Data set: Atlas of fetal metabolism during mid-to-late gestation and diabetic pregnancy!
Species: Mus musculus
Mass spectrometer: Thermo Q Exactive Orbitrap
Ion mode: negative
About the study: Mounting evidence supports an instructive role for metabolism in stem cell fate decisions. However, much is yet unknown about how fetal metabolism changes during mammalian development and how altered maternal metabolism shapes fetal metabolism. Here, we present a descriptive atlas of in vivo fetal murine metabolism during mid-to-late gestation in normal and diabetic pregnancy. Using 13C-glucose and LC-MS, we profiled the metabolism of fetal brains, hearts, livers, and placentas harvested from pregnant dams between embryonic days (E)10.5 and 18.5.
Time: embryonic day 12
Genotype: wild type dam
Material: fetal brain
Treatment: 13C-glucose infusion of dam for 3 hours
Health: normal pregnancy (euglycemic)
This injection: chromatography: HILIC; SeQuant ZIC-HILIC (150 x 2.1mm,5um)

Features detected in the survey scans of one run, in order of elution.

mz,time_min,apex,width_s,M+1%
431.036,8.58,1.5e5,22,25
210.062,8.58,1.4e5,23,-
373.027,8.58,9.8e4,16,-
73.028,8.58,9.5e4,29,-
182.937,8.58,9.4e4,61,-
286.032,8.58,8.0e4,19,-
168.989,8.58,7.8e4,19,-
430.033,8.58,7.8e4,22,-
465.998,8.58,7.5e4,22,-
150.038,8.58,7.3e4,23,-
202.070,8.58,5.5e4,28,-
404.057,8.58,5.5e4,16,-
171.999,8.58,4.7e4,19,-
290.966,8.58,3.8e4,16,-
131.024,8.58,3.6e4,23,-
91.029,8.58,3.0e4,111,-
151.041,8.58,2.8e4,16,-
212.506,8.58,2.2e4,13,-
185.080,8.58,2.1e4,61,-
448.002,8.58,2.0e4,13,-
447.988,8.58,1.8e4,16,-
187.096,8.58,1.7e4,32,-
261.148,8.58,1.7e4,38,-
115.049,8.64,2.1e5,29,-
193.026,8.64,1.5e5,29,-
398.128,8.64,1.4e5,22,18
113.042,8.64,7.7e4,29,-
233.076,8.64,7.2e4,25,-
703.099,8.64,6.8e4,13,-
514.046,8.64,6.7e4,13,-
567.037,8.64,5.6e4,16,-
78.965,8.64,2.9e4,35,-
156.101,8.64,1.8e4,29,-
166.064,8.64,1.8e4,29,-
117.054,8.64,1.8e4,19,-
140.004,8.69,2.1e5,19,-
219.976,8.69,1.9e5,22,-
139.966,8.69,1.0e5,22,-
633.082,8.69,9.9e4,13,-
140.003,8.69,8.1e4,22,-
323.076,8.69,7.5e4,22,-
179.995,8.69,6.3e4,29,-
139.989,8.69,5.9e4,22,-
140.000,8.69,5.4e4,22,-
136.989,8.69,4.9e4,19,-
140.056,8.69,4.3e4,13,-
454.569,8.69,4.1e4,16,-
467.088,8.69,3.9e4,16,-
179.990,8.69,3.2e4,16,-
276.082,8.69,2.8e4,16,-
240.017,8.69,2.1e4,22,-
140.005,8.74,2.1e5,16,-
444.029,8.74,2.0e5,16,-
149.026,8.74,1.8e5,9,-
140.016,8.74,1.7e5,22,-
704.084,8.74,1.6e5,13,-
563.065,8.74,1.4e5,16,-
163.023,8.74,1.3e5,51,-
141.007,8.74,1.1e5,22,-
140.015,8.74,9.8e4,25,-
585.049,8.74,9.2e4,16,-
295.079,8.74,9.1e4,19,-
140.033,8.74,8.2e4,16,-
260.087,8.74,7.5e4,22,-
140.017,8.74,6.5e4,19,-
139.987,8.74,5.9e4,19,-
167.995,8.74,5.8e4,19,-
201.050,8.74,4.8e4,16,-
172.023,8.74,4.0e4,51,-
455.572,8.74,3.8e4,13,-
350.048,8.74,3.8e4,16,-
539.146,8.74,3.1e4,13,-
448.110,8.74,3.1e4,19,-
464.094,8.74,2.4e4,13,-
120.019,8.74,2.1e4,13,-
605.112,8.74,2.1e4,13,-
140.027,8.80,2.2e5,13,-
161.992,8.80,2.1e5,22,-
219.060,8.80,1.5e5,16,-
266.087,8.80,1.4e5,22,-
217.987,8.80,1.2e5,19,-
340.995,8.80,1.1e5,16,-
351.097,8.80,1.0e5,22,-
140.053,8.80,9.4e4,16,-
104.033,8.80,9.3e4,16,-
182.955,8.80,8.6e4,67,-
407.105,8.80,6.3e4,13,-
180.003,8.80,5.8e4,22,-
223.992,8.80,5.4e4,19,-
347.038,8.80,5.3e4,19,-
303.093,8.80,4.6e4,13,-
246.024,8.80,4.1e4,32,-
195.968,8.80,3.4e4,19,-
231.026,8.80,3.4e4,13,-
348.041,8.80,3.2e4,13,-
295.965,8.80,3.0e4,16,-
302.063,8.80,2.9e4,13,-
318.985,8.80,2.9e4,16,-
308.083,8.80,2.6e4,13,-
184.952,8.80,2.3e4,45,-
167.008,8.80,2.2e4,16,-
94.969,8.80,2.1e4,64,-
100.010,8.80,1.8e4,19,-
161.007,8.85,2.2e5,19,-
274.139,8.85,6.2e4,22,-
246.071,8.85,5.8e4,16,-
221.058,8.85,3.0e4,13,-
145.018,8.85,2.9e4,13,-
622.065,8.85,2.7e4,13,-
234.027,8.85,2.2e4,16,-
166.016,8.85,1.9e4,19,-
259.969,8.90,1.8e5,16,-
379.005,8.90,1.6e5,13,-
322.043,8.90,1.4e5,22,-
229.010,8.90,1.3e5,22,21
400.987,8.90,1.2e5,13,-
297.954,8.90,1.0e5,16,-
194.995,8.90,9.9e4,22,-
364.063,8.90,5.1e4,13,-
182.008,8.90,4.7e4,32,-
138.018,8.90,4.4e4,38,-
232.020,8.90,3.0e4,16,-
210.032,8.90,2.8e4,16,-
400.040,8.90,2.7e4,16,-
336.068,8.90,2.3e4,13,-
288.995,8.96,1.9e5,19,-
357.945,8.96,1.7e5,16,-
320.073,8.96,1.6e5,16,-
203.066,8.96,8.8e4,19,-
476.982,8.96,7.3e4,13,-
252.037,8.96,5.6e4,19,-
377.920,8.96,4.6e4,13,-
210.006,8.96,4.6e4,29,-
284.006,8.96,4.2e4,16,-
217.045,8.96,4.2e4,16,-
252.923,8.96,3.8e4,26,-
307.005,9.01,2.1e5,19,-
140.915,9.01,1.7e5,23,-
133.998,9.01,1.4e5,29,-
133.033,9.01,1.3e5,19,-
238.893,9.01,1.2e5,16,-
433.940,9.01,1.2e5,16,-
455.922,9.01,1.0e5,19,-
220.882,9.01,1.0e5,16,-
531.916,9.01,1.0e5,16,-
395.998,9.01,1.0e5,16,-
489.990,9.01,8.9e4,23,-
98.972,9.01,8.8e4,29,-
122.905,9.01,8.3e4,19,-
264.071,9.01,8.2e4,16,-
96.971,9.01,7.1e4,23,-
672.935,9.01,6.6e4,13,-
314.878,9.01,5.8e4,23,-
387.115,9.01,5.4e4,19,-
523.995,9.01,5.2e4,19,-
326.987,9.01,4.9e4,13,-
397.077,9.01,4.5e4,13,-
367.103,9.01,4.2e4,16,-
232.978,9.01,3.6e4,58,-
511.959,9.01,3.6e4,16,-
253.996,9.01,3.5e4,19,-
355.008,9.01,3.5e4,16,-
182.946,9.01,3.1e4,86,-
266.078,9.01,2.9e4,13,-
325.182,9.01,2.3e4,67,-
175.945,9.01,1.7e4,23,-
323.068,9.06,2.2e5,16,-
134.010,9.06,2.1e5,16,-
363.017,9.06,1.8e5,23,-
105.018,9.06,1.7e5,26,-
285.017,9.06,1.2e5,19,-
222.060,9.06,1.2e5,23,-
196.949,9.06,1.1e5,19,-
308.056,9.06,1.0e5,39,-
324.071,9.06,9.5e4,13,-
133.974,9.06,8.3e4,13,-
543.027,9.06,7.8e4,19,-
352.888,9.06,7.7e4,16,-
280.012,9.06,7.6e4,23,-
134.977,9.06,7.4e4,23,-
294.926,9.06,6.6e4,16,-
136.005,9.06,6.5e4,19,-
454.973,9.06,6.3e4,16,-
201.036,9.06,5.5e4,23,-
233.999,9.06,5.2e4,19,-
560.136,9.06,5.0e4,16,-
134.005,9.06,4.8e4,16,-
460.994,9.06,4.7e4,16,-
450.067,9.06,4.7e4,19,-
280.035,9.06,4.3e4,23,-
272.922,9.06,4.2e4,29,-
145.060,9.06,3.4e4,29,-
295.022,9.06,3.2e4,19,-
255.911,9.06,3.0e4,19,-
394.844,9.06,2.3e4,16,-
308.967,9.06,2.0e4,23,-
262.031,9.12,2.2e5,26,-
231.993,9.12,2.1e5,19,-
320.065,9.12,2.1e5,16,-
192.049,9.12,2.0e5,16,-
261.028,9.12,2.0e5,26,-
274.024,9.12,2.0e5,13,-
362.011,9.12,2.0e5,16,-
232.996,9.12,1.7e5,19,-
161.044,9.12,1.7e5,23,-
316.952,9.12,1.6e5,16,33
299.013,9.12,1.5e5,26,-
308.990,9.12,1.3e5,16,-
360.007,9.12,1.3e5,23,25
279.033,9.12,1.2e5,13,-
276.030,9.12,1.2e5,13,-
275.027,9.12,1.1e5,16,-
236.901,9.12,1.1e5,23,-
386.967,9.12,9.9e4,16,-
263.034,9.12,9.3e4,23,-
310.997,9.12,9.1e4,16,-
512.819,9.12,8.7e4,19,-
72.015,9.12,8.7e4,19,-
396.989,9.12,7.3e4,19,-
309.994,9.12,6.9e4,16,-
237.979,9.12,6.4e4,13,-
448.060,9.12,5.6e4,16,-
336.885,9.12,5.5e4,23,-
179.062,9.12,5.3e4,19,-
434.861,9.12,5.2e4,23,-
315.956,9.12,4.9e4,16,-
432.854,9.12,4.8e4,16,-
73.019,9.12,4.4e4,26,-
532.838,9.12,4.3e4,16,-
139.005,9.12,4.2e4,26,-
412.867,9.12,3.9e4,19,-
610.796,9.12,3.8e4,13,-
534.801,9.12,3.1e4,19,-
272.946,9.12,3.1e4,23,-
125.023,9.12,3.0e4,16,-
351.035,9.12,3.0e4,16,-
404.050,9.12,2.4e4,36,-
135.035,9.17,2.1e5,13,-
134.021,9.17,1.7e5,23,-
133.019,9.17,1.5e5,23,-
293.045,9.17,1.3e5,19,-
252.971,9.17,1.1e5,19,-
395.061,9.17,1.1e5,26,-
387.008,9.17,9.8e4,19,-
96.978,9.17,9.8e4,29,-
134.057,9.17,9.4e4,19,-
364.942,9.17,8.8e4,16,-
72.991,9.17,7.4e4,26,-
134.020,9.17,7.1e4,23,-
510.856,9.17,6.9e4,19,-
390.018,9.17,6.4e4,16,-
179.080,9.17,5.8e4,29,-
136.039,9.17,5.8e4,19,-
115.015,9.17,5.7e4,23,-
389.014,9.17,5.6e4,16,-
414.844,9.17,5.4e4,16,-
388.011,9.17,4.6e4,13,-
154.994,9.17,4.5e4,19,-
350.948,9.17,4.4e4,13,-
96.993,9.17,4.3e4,26,-
236.986,9.17,4.3e4,42,-
326.932,9.17,4.2e4,13,-
504.008,9.17,4.1e4,23,-
312.000,9.17,4.1e4,13,-
134.997,9.17,3.5e4,16,-
454.836,9.17,3.4e4,16,-
394.065,9.17,3.2e4,16,-
362.994,9.17,3.1e4,19,-
392.024,9.17,3.0e4,13,-
330.877,9.17,2.8e4,19,-
303.010,9.22,2.2e5,16,-
480.979,9.22,1.9e5,22,29
132.973,9.22,1.8e5,13,-
341.997,9.22,1.6e5,13,-
292.041,9.22,1.6e5,19,-
338.987,9.22,1.5e5,13,-
291.038,9.22,1.4e5,16,-
306.021,9.22,1.3e5,16,-
290.035,9.22,1.3e5,19,-
304.014,9.22,1.0e5,16,-
305.017,9.22,1.0e5,16,-
135.061,9.22,8.1e4,19,-
294.047,9.22,7.4e4,19,-
502.948,9.22,6.3e4,16,-
200.985,9.22,5.6e4,19,-
198.916,9.22,5.3e4,29,-
133.976,9.22,5.3e4,10,-
295.051,9.22,5.0e4,13,-
134.028,9.22,5.0e4,19,-
307.024,9.22,4.9e4,16,-
134.978,9.22,4.5e4,13,-
296.055,9.22,4.2e4,13,-
402.966,9.22,3.2e4,13,-
361.016,9.22,3.1e4,16,-
152.925,9.22,2.4e4,74,-
304.990,9.28,2.3e5,23,-
350.023,9.28,1.3e5,16,-
351.026,9.28,1.0e5,19,38
146.008,9.28,9.8e4,16,-
319.042,9.28,8.9e4,35,-
348.023,9.28,8.4e4,19,-
484.014,9.28,7.0e4,13,-
96.957,9.28,5.9e4,42,-
96.971,9.28,5.6e4,35,-
96.965,9.28,4.5e4,45,-
136.960,9.28,3.9e4,36,-
74.023,9.28,3.4e4,38,-
406.030,9.28,3.2e4,48,-
314.077,9.28,2.7e4,22,-
136.948,9.28,2.5e4,29,-
205.158,9.28,2.0e4,19,-
289.114,9.33,1.3e5,16,-
422.023,9.33,1.2e5,16,-
535.034,9.33,8.1e4,19,-
118.950,9.33,7.4e4,42,-
326.971,9.33,6.0e4,13,-
290.117,9.33,5.0e4,13,-
135.042,9.33,4.6e4,77,-
190.950,9.33,3.9e4,19,-
522.037,9.33,3.7e4,16,-
426.911,9.33,3.6e4,13,-
291.121,9.33,3.5e4,16,-
304.980,9.33,2.9e4,45,-
364.956,9.33,2.4e4,32,-
321.048,9.33,2.1e4,13,-
282.019,9.39,2.1e5,19,49
368.998,9.39,1.9e5,19,-
242.032,9.39,1.5e5,29,-
285.029,9.39,1.3e5,16,25
361.006,9.39,1.0e5,16,-
182.011,9.39,8.6e4,19,-
283.524,9.39,8.5e4,16,52
576.081,9.39,8.4e4,22,30
135.046,9.39,7.4e4,38,-
283.022,9.39,7.1e4,22,-
346.946,9.39,6.3e4,29,-
184.000,9.39,5.8e4,16,-
96.979,9.39,5.4e4,16,-
196.022,9.39,5.3e4,19,-
228.995,9.39,5.1e4,16,-
207.044,9.39,4.8e4,29,-
181.012,9.39,4.4e4,26,-
284.527,9.39,4.2e4,19,-
328.935,9.39,4.2e4,16,-
390.952,9.39,3.6e4,38,-
120.512,9.39,3.3e4,19,-
226.001,9.39,2.5e4,29,-
154.980,9.39,2.5e4,13,-
392.989,9.44,9.7e4,16,-
425.078,9.44,9.7e4,16,-
183.003,9.44,7.7e4,19,-
178.901,9.44,4.5e4,64,-
219.976,9.44,4.0e4,19,-
491.044,9.44,3.0e4,13,-
313.955,9.44,2.7e4,22,-
314.036,9.44,2.7e4,29,-
215.066,9.44,1.8e4,235,-
293.967,9.49,2.2e5,22,-
241.010,9.49,1.4e5,19,-
79.955,9.49,9.1e4,26,-
139.013,9.49,7.2e4,22,-
371.944,9.49,6.6e4,22,-
176.018,9.49,5.9e4,22,-
196.989,9.49,5.4e4,19,-
723.908,9.49,5.3e4,29,-
106.979,9.49,2.7e4,13,-
353.934,9.49,2.6e4,16,-
312.462,9.49,2.5e4,29,-
369.955,9.49,2.4e4,22,-
104.033,9.49,2.3e4,19,-
97.491,9.49,2.2e4,16,-
184.989,9.49,1.7e4,22,-
745.891,9.49,1.6e4,29,-
362.049,9.54,1.8e5,22,21
543.931,9.54,1.4e5,22,13
284.977,9.54,1.4e5,22,-
545.965,9.54,1.3e5,19,26
373.037,9.54,1.2e5,16,-
265.983,9.54,1.2e5,25,40
549.935,9.54,1.0e5,32,-
158.923,9.54,9.7e4,22,-
135.044,9.54,9.5e4,35,-
565.957,9.54,9.3e4,25,44
429.029,9.54,8.3e4,22,-
374.040,9.54,7.7e4,16,-
431.037,9.54,7.3e4,19,-
182.955,9.54,7.3e4,67,-
196.019,9.54,7.2e4,19,-
770.467,9.54,6.3e4,16,54
536.066,9.54,6.0e4,19,-
781.454,9.54,5.1e4,16,69
430.033,9.54,4.8e4,19,-
126.497,9.54,3.7e4,19,-
641.909,9.54,3.7e4,29,-
375.043,9.54,3.4e4,13,-
124.021,9.54,2.3e4,13,-
241.216,9.54,2.2e4,570,-
584.935,9.54,1.7e4,19,-
132.028,9.60,2.2e5,22,-
90.970,9.60,2.2e5,35,-
